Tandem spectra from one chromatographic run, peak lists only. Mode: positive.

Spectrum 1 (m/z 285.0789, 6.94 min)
78.880 [1] / 91.046 [7] / 103.046 [2] / 104.897 [3] / 105.047 [3] / 112.996 [7] / 117.044 [3] / 117.119 [1] / 118.063 [3] / 119.075 [3] / 125.041 [4] / 126.014 [3] / 138.006 [4] / 143.025 [1] / 179.025 [3] / 225.246 [2] / 255.088 [2] / 257.081 [5] / 285.075 [100]

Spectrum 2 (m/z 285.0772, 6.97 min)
91.046 [3] / 92.051 [3] / 98.988 [4] / 104.045 [5] / 114.004 [4] / 116.056 [7] / 117.056 [10] / 118.067 [4] / 119.068 [3] / 125.014 [2] / 125.968 [3] / 257.075 [2] / 257.311 [1] / 258.059 [2] / 266.098 [2] / 285.079 [100]

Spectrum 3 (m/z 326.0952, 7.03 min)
95.037 [18] / 96.035 [18] / 100.994 [20] / 109.126 [15] / 135.993 [18] / 139.054 [13] / 178.053 [12] / 206.988 [22] / 208.075 [11] / 248.895 [6] / 254.952 [4] / 260.131 [16] / 269.131 [10] / 278.151 [15] / 283.054 [100] / 284.055 [35] / 285.049 [23] / 290.235 [8] / 298.098 [31] / 299.009 [7] / 300.100 [13] / 324.314 [9]

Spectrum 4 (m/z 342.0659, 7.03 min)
107.042 [5] / 109.039 [9] / 112.094 [6] / 126.049 [6] / 168.065 [7] / 179.993 [6] / 261.083 [12] / 262.076 [16] / 263.127 [6] / 279.874 [5] / 285.030 [5] / 288.096 [5] / 297.054 [18] / 308.094 [9] / 309.042 [6] / 322.056 [5] / 323.896 [5] / 324.070 [100] / 325.081 [15] / 326.060 [26] / 327.059 [5] / 340.245 [5]

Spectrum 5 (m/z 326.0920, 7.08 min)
104.043 [13] / 117.083 [7] / 127.045 [7] / 131.061 [5] / 145.122 [8] / 165.110 [4] / 267.858 [6] / 278.115 [21] / 280.087 [4] / 283.051 [100] / 284.064 [14] / 284.915 [5] / 285.271 [11] / 298.092 [19] / 299.092 [11] / 299.923 [9] / 305.978 [6] / 326.094 [77]

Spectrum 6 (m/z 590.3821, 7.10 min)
98.087 [16] / 116.066 [56] / 137.131 [11] / 267.976 [9] / 323.891 [10] / 336.937 [9] / 338.955 [11] / 345.998 [16] / 393.891 [11] / 431.056 [9] / 433.943 [8] / 469.904 [14] / 483.030 [10] / 484.983 [9] / 489.951 [9] / 500.255 [11] / 513.942 [9] / 555.544 [11] / 558.348 [61] / 559.366 [9] / 571.994 [9] / 590.377 [100]

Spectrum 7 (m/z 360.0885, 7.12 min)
99.083 [2] / 107.068 [2] / 109.048 [2] / 117.061 [2] / 120.074 [2] / 273.056 [28] / 274.058 [6] / 275.053 [9] / 287.073 [5] / 291.020 [2] / 297.070 [2] / 298.148 [3] / 299.157 [2] / 302.000 [2] / 316.066 [2] / 331.054 [5] / 333.066 [2] / 343.082 [3] / 343.841 [2] / 344.068 [3] / 350.370 [2] / 360.088 [100]

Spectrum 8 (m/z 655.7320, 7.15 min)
110.071 [100] / 113.071 [52] / 129.091 [47] / 300.993 [44] / 302.121 [57] / 306.112 [47] / 352.118 [46] / 365.223 [52] / 385.133 [43] / 399.237 [47] / 402.694 [46] / 407.175 [51] / 442.679 [75] / 445.249 [66] / 464.208 [59] / 488.553 [44] / 492.239 [87] / 530.964 [45] / 532.269 [45] / 539.909 [45] / 555.288 [73] / 568.255 [47]

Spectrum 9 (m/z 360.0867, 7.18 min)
106.041 [3] / 108.099 [3] / 109.058 [3] / 117.052 [7] / 120.076 [6] / 123.040 [3] / 127.031 [3] / 138.007 [3] / 258.035 [3] / 264.128 [3] / 273.056 [30] / 274.053 [8] / 275.058 [10] / 287.068 [5] / 289.058 [4] / 300.044 [3] / 302.011 [4] / 327.146 [3] / 331.036 [3] / 343.989 [3] / 346.003 [3] / 360.089 [100]

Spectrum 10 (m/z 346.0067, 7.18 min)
95.060 [39] / 97.070 [15] / 97.964 [20] / 98.952 [18] / 99.087 [18] / 99.954 [18] / 112.096 [80] / 115.989 [20] / 136.063 [21] / 258.025 [49] / 260.078 [22] / 268.093 [22] / 281.139 [23] / 292.016 [20] / 297.956 [28] / 299.041 [29] / 300.076 [23] / 302.016 [93] / 305.994 [14] / 325.058 [17] / 326.061 [43] / 344.087 [100]

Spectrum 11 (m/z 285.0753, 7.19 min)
72.084 [2] / 91.050 [5] / 92.051 [4] / 117.059 [7] / 118.058 [5] / 126.032 [5] / 131.000 [4] / 131.077 [4] / 143.060 [5] / 169.023 [5] / 206.077 [2] / 256.123 [5] / 257.084 [8] / 259.087 [9] / 269.046 [4] / 285.074 [100]

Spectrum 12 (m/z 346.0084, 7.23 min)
97.068 [17] / 101.965 [23] / 109.039 [28] / 110.032 [17] / 111.077 [21] / 112.103 [100] / 113.975 [22] / 114.104 [20] / 126.999 [20] / 133.074 [15] / 146.958 [18] / 260.044 [27] / 275.871 [16] / 277.882 [16] / 284.019 [30] / 290.068 [23] / 299.062 [31] / 302.020 [70] / 305.865 [18] / 326.077 [29] / 327.069 [19] / 344.079 [53]

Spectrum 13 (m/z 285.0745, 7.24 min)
104.043 [4] / 119.066 [2] / 125.053 [2] / 139.016 [3] / 143.066 [2] / 241.038 [3] / 257.084 [5] / 258.084 [4] / 259.071 [2] / 268.767 [1] / 285.075 [100]

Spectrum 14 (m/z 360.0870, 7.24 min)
56.000 [9] / 93.048 [11] / 99.945 [12] / 103.939 [20] / 106.036 [11] / 107.040 [15] / 134.045 [15] / 149.058 [9] / 253.049 [10] / 260.057 [18] / 273.050 [59] / 273.154 [10] / 287.082 [11] / 298.166 [12] / 301.057 [13] / 301.156 [11] / 302.011 [46] / 302.130 [12] / 333.057 [11] / 346.011 [13] / 358.179 [12] / 360.088 [100]

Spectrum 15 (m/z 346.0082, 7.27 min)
97.075 [10] / 98.080 [9] / 100.089 [10] / 105.067 [14] / 112.104 [24] / 113.100 [12] / 125.003 [9] / 131.973 [12] / 136.062 [11] / 211.019 [9] / 258.031 [9] / 261.003 [12] / 278.039 [10] / 286.037 [12] / 287.080 [11] / 300.046 [11] / 302.016 [100] / 303.029 [18] / 306.068 [10] / 315.128 [12] / 327.200 [11] / 344.113 [11]

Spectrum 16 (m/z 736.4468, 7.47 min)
110.063 [44] / 115.047 [33] / 120.080 [47] / 121.080 [29] / 123.079 [34] / 127.073 [34] / 136.070 [26] / 288.184 [53] / 307.209 [23] / 325.165 [24] / 334.912 [24] / 339.199 [47] / 381.234 [34] / 382.233 [23] / 399.229 [44] / 413.252 [100] / 449.273 [42] / 484.847 [25] / 528.317 [35] / 578.341 [46] / 622.266 [25] / 736.442 [52]

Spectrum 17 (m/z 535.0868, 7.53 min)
109.047 [16] / 123.024 [12] / 195.160 [5] / 293.034 [4] / 305.098 [5] / 308.899 [4] / 312.127 [6] / 313.054 [35] / 314.070 [11] / 315.055 [18] / 345.981 [5] / 359.052 [100] / 360.056 [21] / 361.050 [19] / 472.908 [4] / 489.891 [5] / 508.945 [4] / 535.086 [94]

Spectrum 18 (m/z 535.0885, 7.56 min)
109.040 [9] / 123.024 [12] / 297.060 [11] / 313.043 [38] / 314.047 [8] / 315.058 [19] / 341.052 [12] / 343.047 [9] / 359.054 [100] / 360.056 [12] / 361.060 [22] / 535.093 [50]

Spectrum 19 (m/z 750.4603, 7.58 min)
100.071 [6] / 102.071 [15] / 116.068 [6] / 144.100 [21] / 302.197 [11] / 339.211 [11] / 381.229 [20] / 382.233 [6] / 399.237 [7] / 413.249 [28] / 414.253 [5] / 449.274 [11] / 542.333 [7] / 560.344 [16] / 561.329 [11] / 592.366 [100] / 593.369 [36] / 594.366 [7] / 718.440 [6] / 750.457 [77]

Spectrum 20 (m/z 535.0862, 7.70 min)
110.077 [13] / 123.028 [17] / 129.095 [10] / 191.998 [10] / 270.947 [11] / 276.092 [13] / 297.065 [12] / 313.046 [31] / 314.089 [12] / 315.048 [31] / 321.821 [11] / 327.886 [10] / 341.046 [13] / 359.063 [100] / 360.061 [23] / 361.056 [43] / 413.041 [10] / 464.672 [9] / 489.168 [11] / 490.877 [10] / 508.886 [10] / 535.086 [28]

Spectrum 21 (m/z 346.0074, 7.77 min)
95.050 [20] / 97.067 [20] / 99.093 [27] / 111.087 [28] / 112.097 [100] / 114.116 [23] / 116.983 [21] / 139.994 [29] / 188.014 [24] / 258.020 [16] / 263.039 [20] / 267.267 [11] / 268.053 [22] / 271.954 [17] / 284.025 [17] / 287.118 [12] / 302.021 [58] / 303.025 [30] / 304.020 [22] / 307.905 [24] / 334.872 [14] / 344.067 [17]

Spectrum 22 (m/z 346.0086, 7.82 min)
94.060 [22] / 97.071 [25] / 98.970 [19] / 111.102 [16] / 112.100 [50] / 199.010 [23] / 258.020 [21] / 263.176 [12] / 267.757 [10] / 270.862 [18] / 272.978 [19] / 282.080 [18] / 284.068 [16] / 300.018 [14] / 302.024 [100] / 307.895 [9] / 311.084 [20] / 312.136 [17] / 316.087 [17] / 322.984 [15] / 327.213 [15] / 337.027 [19]

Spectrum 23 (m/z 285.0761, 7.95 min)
91.072 [1] / 99.998 [4] / 116.046 [3] / 116.099 [4] / 118.059 [5] / 119.064 [5] / 125.011 [3] / 135.965 [4] / 154.033 [4] / 155.981 [2] / 174.162 [3] / 221.229 [2] / 257.080 [3] / 258.057 [2] / 258.185 [1] / 259.087 [4] / 259.198 [1] / 285.076 [100]

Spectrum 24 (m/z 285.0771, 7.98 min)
101.989 [2] / 104.040 [3] / 115.007 [3] / 115.082 [3] / 117.052 [6] / 117.918 [1] / 118.056 [6] / 120.070 [3] / 127.033 [4] / 140.026 [3] / 147.058 [2] / 163.005 [3] / 180.073 [2] / 194.110 [2] / 254.053 [3] / 254.835 [1] / 257.116 [3] / 285.077 [100]

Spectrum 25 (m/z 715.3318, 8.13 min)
103.048 [16] / 110.069 [45] / 115.086 [13] / 120.077 [100] / 121.077 [13] / 129.097 [24] / 136.077 [16] / 210.135 [9] / 270.140 [8] / 288.136 [20] / 295.167 [34] / 326.141 [12] / 327.152 [9] / 347.212 [8] / 364.131 [10] / 381.142 [8] / 383.136 [10] / 448.165 [9] / 457.249 [8] / 513.222 [13] / 660.536 [10] / 661.625 [8]

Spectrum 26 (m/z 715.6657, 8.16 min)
98.020 [8] / 102.047 [15] / 110.092 [12] / 111.069 [10] / 120.076 [100] / 197.103 [8] / 288.144 [8] / 295.159 [37] / 296.165 [8] / 324.119 [10] / 363.146 [10] / 424.123 [8] / 435.209 [11] / 437.788 [10] / 452.206 [9] / 497.202 [9] / 515.239 [8] / 562.208 [8] / 573.291 [8] / 625.429 [9] / 633.228 [14] / 693.789 [8]

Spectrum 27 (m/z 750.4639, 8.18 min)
93.051 [34] / 102.090 [56] / 169.009 [29] / 302.201 [45] / 363.194 [89] / 363.331 [38] / 371.073 [32] / 381.226 [70] / 391.206 [31] / 437.754 [34] / 504.784 [29] / 517.260 [29] / 530.670 [31] / 542.315 [52] / 543.327 [36] / 556.636 [31] / 560.341 [31] / 561.336 [29] / 588.933 [30] / 592.371 [64] / 645.310 [35] / 750.469 [100]

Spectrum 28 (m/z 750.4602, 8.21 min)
100.070 [33] / 102.076 [47] / 103.092 [30] / 120.083 [47] / 129.114 [32] / 144.099 [99] / 310.138 [42] / 383.276 [31] / 390.830 [30] / 405.925 [36] / 413.228 [35] / 460.339 [36] / 464.865 [31] / 470.077 [34] / 476.982 [36] / 484.246 [36] / 523.169 [32] / 557.980 [31] / 594.381 [47] / 595.376 [36] / 646.897 [41] / 750.463 [100]

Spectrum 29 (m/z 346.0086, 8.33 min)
95.077 [25] / 97.070 [17] / 101.999 [7] / 111.088 [45] / 112.104 [75] / 113.962 [10] / 130.997 [21] / 132.000 [13] / 132.977 [17] / 133.985 [16] / 143.972 [24] / 180.997 [5] / 261.964 [19] / 284.021 [23] / 301.032 [21] / 301.335 [8] / 302.022 [100] / 302.190 [12] / 303.017 [52] / 315.115 [7] / 323.897 [22] / 344.076 [16]

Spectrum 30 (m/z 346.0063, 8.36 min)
95.063 [33] / 97.070 [97] / 97.950 [29] / 100.946 [24] / 111.091 [16] / 112.093 [100] / 113.102 [30] / 118.955 [21] / 131.976 [26] / 133.127 [29] / 134.085 [28] / 258.023 [54] / 259.052 [19] / 262.958 [11] / 277.225 [23] / 279.983 [11] / 284.020 [25] / 298.099 [26] / 300.008 [14] / 302.024 [71] / 302.895 [13] / 327.217 [29]

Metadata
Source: Homo sapiens
Acquired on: micrOTOF-Q II
Study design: Hospitalized patients with moderate or severe COVID-19 were enrolled in a randomized trial of chloroquine plus placebo versus chloroquine plus colchicine. Blood samples were profiled by LC-MS metabolomics to describe the clinical profile and systemic inflammation.
Clinical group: COVID-19 (SARS-CoV-2), hospitalized
Material: blood
Method: reverse phase C18, ESI positive, micrOTOF-Q II
Extract: acetonitrile-methanol (1:1)
Data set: Randomized clinical trial for the treatment of moderate to severe cases of the disease caused by the new coronavirus-2019 with chloroquine and placebo versus chloroquine and colchicine
Repository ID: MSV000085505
